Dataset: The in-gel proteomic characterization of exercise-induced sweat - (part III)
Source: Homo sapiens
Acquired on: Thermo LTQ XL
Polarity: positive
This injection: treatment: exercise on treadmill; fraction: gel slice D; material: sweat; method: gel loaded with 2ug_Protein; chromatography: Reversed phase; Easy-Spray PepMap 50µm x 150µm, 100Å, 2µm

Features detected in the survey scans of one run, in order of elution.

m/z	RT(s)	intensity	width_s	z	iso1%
492.882	822	3.8e3	102	-	-
674.811	822	3.7e3	60	-	-
840.772	822	3.6e3	45	-	-
373.899	830	1.3e4	301	-	-
665.806	830	1.1e4	225	-	-
442.829	830	7.1e3	203	-	-
783.776	830	5.5e3	60	-	-
590.851	830	5.2e3	119	-	-
547.842	830	5.2e3	173	-	-
937.754	830	5.1e3	74	-	-
557.888	830	4.9e3	94	-	-
647.801	830	4.7e3	134	-	-
687.832	830	3.9e3	74	-	-
713.790	830	3.5e3	104	-	-
723.802	837	1.5e4	187	-	-
801.780	837	1.4e4	187	-	-
653.817	837	6.1e3	37	-	-
372.318	837	5.6e3	75	-	-
825.829	837	4.9e3	60	-	-
642.830	837	4.7e3	134	-	-
843.822	837	4.2e3	52	-	-
616.863	837	3.4e3	60	-	-
553.853	845	1.2e4	400	-	-
823.763	845	9.8e3	127	-	-
750.786	845	9.5e3	30	-	-
703.883	845	6.3e3	219	-	-
683.815	845	5.2e3	127	-	-
414.897	845	3.8e3	60	-	-
524.859	845	3.1e3	45	-	-
535.848	852	2.0e4	257	1	20
408.880	852	8.6e3	199	-	-
469.864	852	8.2e3	166	-	-
557.830	852	8.0e3	126	-	-
544.854	852	7.6e3	149	-	-
530.879	852	6.1e3	241	-	-
615.827	852	5.4e3	218	-	-
506.856	852	5.4e3	187	-	-
525.846	852	5.2e3	84	-	-
579.902	852	4.9e3	37	-	-
370.692	852	4.6e3	77	-	-
